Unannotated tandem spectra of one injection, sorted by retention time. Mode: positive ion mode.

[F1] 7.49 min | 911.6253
s (>30%) | 911.631
m (5-30%) | 151.070 / 169.197 / 333.285 / 336.908 / 383.318 / 400.144 / 410.225 / 417.318 / 435.211 / 485.256 / 493.074 / 506.290 / 513.377 / 513.467 / 546.919 / 596.768 / 600.617 / 664.410 / 676.373 / 700.381 / 706.201 / 781.389 / 791.547 / 830.524 / 872.166 / 873.514 / 891.421 / 907.634 / 907.658 / 908.583 / 908.680 / 909.372 / 909.510 / 909.605 / 909.677

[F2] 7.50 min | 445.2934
s (>30%) | 329.192 / 445.296
m (5-30%) | 85.103 / 123.109 / 133.088 / 134.089 / 164.104 / 177.108 / 177.126 / 227.079 / 268.018 / 269.253 / 270.259 / 285.240 / 287.278 / 293.188 / 339.281 / 363.342 / 377.212 / 397.741 / 421.233 / 424.792 / 437.228 / 443.300

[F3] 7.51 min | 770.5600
s (>30%) | 133.083 / 177.112 / 281.248 / 757.567 / 770.562
m (5-30%) | 89.061 / 103.081 / 109.095 / 117.088 / 133.125 / 134.089 / 219.122 / 219.216 / 230.991 / 282.259 / 299.291 / 326.236 / 329.239 / 351.266 / 449.375 / 457.394 / 463.826 / 467.363 / 481.215 / 529.186 / 547.305 / 590.344 / 669.424 / 670.383 / 686.437 / 687.940 / 752.633 / 758.610 / 761.911 / 768.013 / 768.470

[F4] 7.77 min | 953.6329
s (>30%) | 953.639
m (5-30%) | 133.083 / 148.108 / 282.231 / 283.302 / 293.232 / 664.436 / 935.945 / 949.665 / 949.706 / 950.675
w (<5%) | 159.097 / 265.137 / 283.264 / 284.282 / 327.277 / 367.213 / 376.220 / 464.036 / 497.208 / 553.229 / 573.305 / 575.186 / 594.396 / 601.320 / 604.371 / 645.883 / 671.368 / 697.401 / 702.474 / 707.461 / 717.081 / 848.324 / 934.739 / 948.697 / 949.445

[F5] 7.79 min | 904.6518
s (>30%) | 283.261 / 904.651
m (5-30%) | 113.132 / 147.101 / 167.110 / 239.244 / 284.266 / 313.310 / 345.205 / 371.319 / 484.080 / 489.207 / 490.693 / 496.054 / 529.089 / 573.310 / 825.567 / 897.144
w (<5%) | 103.077 / 244.120 / 269.095 / 271.144 / 279.184 / 283.309 / 285.263 / 285.993 / 327.291 / 328.297 / 417.347 / 575.286 / 583.353 / 629.378 / 723.532 / 795.463 / 838.584 / 843.557

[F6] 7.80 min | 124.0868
s (>30%) | 124.088
m (5-30%) | 123.096

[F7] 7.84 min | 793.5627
s (>30%) | 793.562
m (5-30%) | 156.991 / 281.145 / 349.090 / 373.240 / 673.477 / 673.510 / 774.767 / 789.603
w (<5%) | 111.118 / 117.017 / 239.069 / 257.195 / 275.166 / 287.126 / 380.237 / 389.217 / 400.256 / 447.208 / 450.250 / 527.332 / 585.443 / 628.355 / 673.238 / 674.486 / 677.477 / 691.461 / 693.510 / 713.534 / 714.556 / 774.546 / 787.267 / 789.550 / 790.617 / 791.548 / 791.584

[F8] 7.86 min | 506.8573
s (>30%) | 85.100 / 89.061 / 97.101 / 99.081 / 100.089 / 102.069 / 103.076 / 133.086 / 134.089 / 165.162 / 166.086 / 177.114 / 178.114 / 188.104 / 207.013 / 217.108 / 221.142 / 277.099 / 289.236 / 305.164 / 345.301 / 362.238 / 362.746 / 373.215 / 427.370 / 428.346 / 473.236 / 498.341 / 498.360 / 498.373 / 498.847 / 506.856

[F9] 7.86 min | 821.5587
s (>30%) | 821.559
m (5-30%) | 283.263 / 487.346 / 817.608 / 818.609
w (<5%) | 95.053 / 127.117 / 248.041 / 284.258 / 285.268 / 295.132 / 301.108 / 361.174 / 423.349 / 434.011 / 465.307 / 482.776 / 505.377 / 506.178 / 523.293 / 565.334 / 610.079 / 637.397 / 705.508 / 708.977 / 785.067 / 801.597 / 803.809 / 805.232 / 807.834 / 807.925 / 818.553 / 819.399 / 819.502 / 819.555 / 819.713

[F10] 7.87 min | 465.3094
s (>30%) | 465.313
m (5-30%) | 83.085 / 87.044 / 88.938 / 89.059 / 90.064 / 125.132 / 133.086 / 134.089 / 135.097 / 140.161 / 169.187 / 175.095 / 177.092 / 177.111 / 199.136 / 213.223 / 232.130 / 243.148 / 357.256 / 393.213 / 403.349 / 425.166 / 437.229 / 454.815 / 455.348

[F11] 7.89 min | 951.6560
s (>30%) | 951.652
m (5-30%) | 151.111 / 178.100 / 201.088 / 234.149 / 244.083 / 247.114 / 287.268 / 306.188 / 318.001 / 423.218 / 443.312 / 467.023 / 547.389 / 565.323 / 573.315 / 608.599 / 640.347 / 793.435 / 797.278 / 824.349 / 861.425 / 863.601 / 864.631 / 868.477 / 868.626 / 871.496 / 881.336 / 907.541 / 920.594 / 930.686 / 943.753 / 947.711 / 948.654 / 948.736 / 948.869

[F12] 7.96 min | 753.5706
s (>30%) | 133.086 / 177.112 / 750.399 / 753.573
m (5-30%) | 89.058 / 95.084 / 107.070 / 111.120 / 127.143 / 137.128 / 161.121 / 175.101 / 176.099 / 178.119 / 183.118 / 195.134 / 263.182 / 265.163 / 277.221 / 278.257 / 295.262 / 295.296 / 295.307 / 295.317 / 296.310 / 327.193 / 339.293 / 339.326 / 340.331 / 345.223 / 355.234 / 367.266 / 383.345 / 529.323 / 538.369 / 732.090

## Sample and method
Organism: Homo sapiens
Acquired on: maXis
This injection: method: reverse phase C18, positive ESI, Maxis Impact II; material: skin swab, chest; time: Week 9; clinical group: healthy
Project: Lululemon clothes study
